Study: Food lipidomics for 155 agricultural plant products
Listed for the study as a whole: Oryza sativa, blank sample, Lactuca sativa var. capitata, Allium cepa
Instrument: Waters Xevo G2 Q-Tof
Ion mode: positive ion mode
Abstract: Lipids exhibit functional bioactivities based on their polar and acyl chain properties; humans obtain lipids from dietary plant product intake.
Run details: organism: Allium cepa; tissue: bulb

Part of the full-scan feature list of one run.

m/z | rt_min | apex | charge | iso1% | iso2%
279.150 | 12.63 | 2.5e2 | - | - | -
170.132 | 12.65 | 9.5e2 | - | - | -
691.505 | 12.65 | 4.4e2 | - | - | -
187.126 | 12.65 | 4.2e2 | - | - | -
690.491 | 12.65 | 5.1e2 | - | - | -
139.124 | 12.65 | 2.9e2 | - | - | -
710.476 | 12.66 | 3.5e2 | - | - | -
114.090 | 12.67 | 3.6e2 | - | - | -
207.159 | 12.69 | 2.4e2 | - | - | -
234.053 | 12.69 | 2.4e2 | - | - | -
142.940 | 12.70 | 3.1e2 | - | - | -
712.487 | 12.70 | 3.5e2 | - | - | -
695.460 | 12.70 | 3.0e2 | - | - | -
338.344 | 12.70 | 2.8e2 | - | - | -
693.441 | 12.71 | 2.7e2 | - | - | -
689.482 | 12.72 | 5.6e2 | - | - | -
241.203 | 12.72 | 4.7e2 | - | - | -
413.273 | 12.72 | 2.5e2 | - | - | -
714.501 | 12.72 | 4.5e2 | - | - | -
149.026 | 12.73 | 7.5e2 | - | - | -
199.169 | 12.73 | 2.9e2 | - | - | -
118.087 | 12.73 | 6.6e2 | - | - | -
697.486 | 12.73 | 2.4e2 | - | - | -
716.516 | 12.75 | 5.2e2 | - | - | -
694.435 | 12.75 | 2.7e2 | - | - | -
207.158 | 12.75 | 4.7e2 | - | - | -
693.451 | 12.76 | 3.5e2 | - | - | -
688.488 | 12.77 | 9.7e2 | - | - | -
144.983 | 12.77 | 2.4e2 | - | - | -
714.505 | 12.79 | 4.6e2 | - | - | -
149.024 | 12.80 | 4.7e2 | - | - | -
241.208 | 12.80 | 3.1e2 | - | - | -
130.052 | 12.80 | 2.6e2 | - | - | -
690.500 | 12.81 | 4.7e2 | - | - | -
215.027 | 12.81 | 3.2e2 | - | - | -
688.495 | 12.82 | 6.1e2 | - | - | -
197.040 | 12.82 | 5.2e2 | - | - | -
241.203 | 12.82 | 3.3e2 | - | - | -
712.478 | 12.82 | 3.1e2 | - | - | -
691.488 | 12.82 | 2.7e2 | - | - | -
279.094 | 12.82 | 3.4e2 | - | - | -
139.048 | 12.82 | 2.4e2 | - | - | -
693.439 | 12.83 | 2.6e2 | - | - | -
690.491 | 12.83 | 8.0e2 | - | - | -
190.956 | 12.83 | 9.0e2 | - | - | -
689.491 | 12.85 | 3.5e2 | - | - | -
186.042 | 12.85 | 2.8e2 | - | - | -
690.514 | 12.85 | 4.4e2 | - | - | -
391.285 | 12.86 | 4.5e2 | - | - | -
688.470 | 12.86 | 5.6e2 | - | - | -
207.155 | 12.87 | 2.7e2 | - | - | -
714.499 | 12.87 | 4.0e2 | - | - | -
149.020 | 12.88 | 2.3e2 | - | - | -
118.089 | 12.89 | 4.6e2 | - | - | -
129.102 | 12.89 | 3.7e2 | - | - | -
170.131 | 12.90 | 7.2e2 | - | - | -
171.148 | 12.90 | 3.8e2 | - | - | -
186.047 | 12.92 | 5.5e2 | - | - | -
144.983 | 12.92 | 3.9e2 | - | - | -
241.199 | 12.92 | 3.8e2 | - | - | -
688.486 | 12.92 | 6.0e2 | - | - | -
118.085 | 12.92 | 5.5e2 | - | - | -
170.127 | 12.93 | 6.3e2 | - | - | -
190.963 | 12.93 | 3.5e2 | - | - | -
714.512 | 12.93 | 3.0e2 | - | - | -
186.043 | 12.93 | 5.5e2 | - | - | -
200.062 | 12.94 | 5.4e2 | - | - | -
714.498 | 12.94 | 3.5e2 | - | - | -
219.090 | 12.94 | 3.5e2 | - | - | -
689.471 | 12.94 | 2.4e2 | - | - | -
129.108 | 12.95 | 3.2e2 | - | - | -
130.047 | 12.95 | 2.4e2 | - | - | -
205.075 | 12.95 | 4.2e2 | - | - | -
171.151 | 12.96 | 5.0e2 | - | - | -
190.959 | 12.96 | 9.0e2 | - | - | -
149.023 | 12.96 | 3.2e2 | - | - | -
149.930 | 12.98 | 9.1e2 | - | - | -
144.985 | 12.98 | 4.6e2 | - | - | -
103.958 | 12.98 | 2.9e2 | - | - | -
186.044 | 12.99 | 8.2e2 | - | - | -
688.480 | 12.99 | 3.5e2 | - | - | -
207.160 | 12.99 | 3.1e2 | - | - | -
167.013 | 12.99 | 2.6e2 | - | - | -
712.478 | 13.00 | 4.3e2 | - | - | -
200.060 | 13.02 | 6.5e2 | - | - | -
690.506 | 13.02 | 3.8e2 | - | - | -
688.475 | 13.04 | 6.1e2 | - | - | -
712.495 | 13.04 | 2.6e2 | - | - | -
690.519 | 13.04 | 2.5e2 | - | - | -
171.150 | 13.06 | 3.6e2 | - | - | -
146.986 | 13.06 | 3.3e2 | - | - | -
205.076 | 13.07 | 2.7e2 | - | - | -
241.201 | 13.08 | 3.5e2 | - | - | -
103.955 | 13.09 | 4.3e2 | - | - | -
118.088 | 13.10 | 7.0e2 | - | - | -
170.131 | 13.10 | 5.7e2 | - | - | -
207.156 | 13.10 | 3.5e2 | - | - | -
207.161 | 13.12 | 2.9e2 | - | - | -
188.961 | 13.13 | 7.7e2 | - | - | -
149.929 | 13.14 | 6.6e2 | - | - | -
196.999 | 13.15 | 3.2e2 | - | - | -
171.153 | 13.16 | 3.0e2 | - | - | -
219.092 | 13.17 | 2.9e2 | - | - | -
190.959 | 13.18 | 8.6e2 | - | - | -
188.959 | 13.18 | 5.5e2 | - | - | -
182.982 | 13.18 | 5.7e2 | - | - | -
147.928 | 13.21 | 5.8e2 | - | - | -
167.017 | 13.21 | 3.0e2 | - | - | -
197.000 | 13.22 | 4.7e2 | - | - | -
118.084 | 13.22 | 2.5e2 | - | - | -
155.976 | 13.22 | 2.5e2 | - | - | -
188.954 | 13.24 | 5.1e2 | - | - | -
183.104 | 13.24 | 3.2e2 | - | - | -
182.980 | 13.24 | 2.9e2 | - | - | -
188.963 | 13.25 | 7.0e2 | - | - | -
118.088 | 13.26 | 4.9e2 | - | - | -
233.921 | 13.26 | 2.6e2 | - | - | -
149.935 | 13.27 | 7.4e2 | - | - | -
171.152 | 13.27 | 2.7e2 | - | - | -
105.955 | 13.28 | 3.5e2 | - | - | -
129.107 | 13.28 | 2.8e2 | - | - | -
155.974 | 13.29 | 2.7e2 | - | - | -
182.986 | 13.31 | 3.3e2 | - | - | -
118.086 | 13.32 | 5.9e2 | - | - | -
145.982 | 13.34 | 2.9e2 | - | - | -
170.129 | 13.35 | 5.9e2 | - | - | -
155.981 | 13.36 | 2.9e2 | - | - | -
241.203 | 13.36 | 2.4e2 | - | - | -
103.957 | 13.37 | 8.1e2 | - | - | -
118.081 | 13.37 | 3.1e2 | - | - | -
190.958 | 13.38 | 8.2e2 | - | - | -
197.003 | 13.38 | 5.7e2 | - | - | -
195.131 | 13.38 | 3.7e2 | - | - | -
149.022 | 13.38 | 2.8e2 | - | - | -
155.976 | 13.38 | 7.4e2 | - | - | -
171.152 | 13.40 | 3.5e2 | - | - | -
258.116 | 13.40 | 3.5e2 | - | - | -
145.983 | 13.41 | 4.9e2 | - | - | -
103.961 | 13.42 | 3.8e2 | - | - | -
170.125 | 13.44 | 5.5e2 | - | - | -
105.954 | 13.44 | 3.0e2 | - | - | -
105.955 | 13.44 | 3.4e2 | - | - | -
171.148 | 13.45 | 4.3e2 | - | - | -
197.003 | 13.46 | 4.0e2 | - | - | -
149.928 | 13.48 | 4.6e2 | - | - | -
129.102 | 13.48 | 2.7e2 | - | - | -
170.130 | 13.49 | 5.5e2 | - | - | -
182.986 | 13.51 | 3.1e2 | - | - | -
118.090 | 13.52 | 4.3e2 | - | - | -
105.953 | 13.53 | 3.7e2 | - | - | -
207.161 | 13.53 | 3.0e2 | - | - | -
170.126 | 13.54 | 4.8e2 | - | - | -
197.002 | 13.54 | 5.6e2 | - | - | -
190.958 | 13.56 | 8.0e2 | - | - | -
149.932 | 13.56 | 7.2e2 | - | - | -
155.974 | 13.58 | 3.3e2 | - | - | -
105.956 | 13.59 | 3.4e2 | - | - | -
118.087 | 13.60 | 4.6e2 | - | - | -
149.934 | 13.61 | 5.4e2 | - | - | -
105.952 | 13.63 | 2.8e2 | - | - | -
241.207 | 13.64 | 2.8e2 | - | - | -
171.149 | 13.65 | 4.1e2 | - | - | -
197.005 | 13.65 | 4.2e2 | 1 | 19 | -
129.103 | 13.67 | 2.9e2 | - | - | -
155.975 | 13.67 | 2.7e2 | - | - | -
170.130 | 13.68 | 3.8e2 | - | - | -
147.981 | 13.70 | 2.9e2 | - | - | -
103.955 | 13.72 | 8.2e2 | - | - | -
129.103 | 13.72 | 2.7e2 | - | - | -
171.149 | 13.73 | 3.8e2 | - | - | -
170.129 | 13.75 | 3.9e2 | - | - | -
171.144 | 13.75 | 2.5e2 | - | - | -
188.957 | 13.76 | 7.7e2 | - | - | -
145.987 | 13.79 | 3.1e2 | - | - | -
182.985 | 13.79 | 2.8e2 | - | - | -
171.149 | 13.79 | 4.4e2 | - | - | -
129.104 | 13.80 | 5.0e2 | - | - | -
155.973 | 13.82 | 3.2e2 | - | - | -
190.956 | 13.82 | 6.1e2 | - | - | -
188.960 | 13.83 | 6.2e2 | - | - | -
103.956 | 13.83 | 5.1e2 | - | - | -
241.207 | 13.84 | 3.0e2 | - | - | -
155.979 | 13.85 | 3.4e2 | - | - | -
118.084 | 13.85 | 7.4e2 | - | - | -
171.152 | 13.87 | 3.1e2 | - | - | -
171.147 | 13.88 | 4.8e2 | - | - | -
167.011 | 13.89 | 2.8e2 | - | - | -
170.130 | 13.90 | 5.5e2 | - | - | -
105.955 | 13.90 | 2.7e2 | - | - | -
190.960 | 13.92 | 7.2e2 | - | - | -
111.092 | 13.94 | 4.6e2 | - | - | -
103.958 | 13.94 | 4.2e2 | - | - | -
182.980 | 13.94 | 3.8e2 | - | - | -
118.087 | 13.95 | 5.6e2 | - | - | -
171.149 | 13.96 | 2.9e2 | - | - | -
190.957 | 13.97 | 5.6e2 | - | - | -
129.105 | 13.97 | 2.4e2 | - | - | -
215.019 | 13.97 | 2.3e2 | - | - | -
118.093 | 13.99 | 3.0e2 | - | - | -
171.145 | 14.00 | 4.3e2 | - | - | -
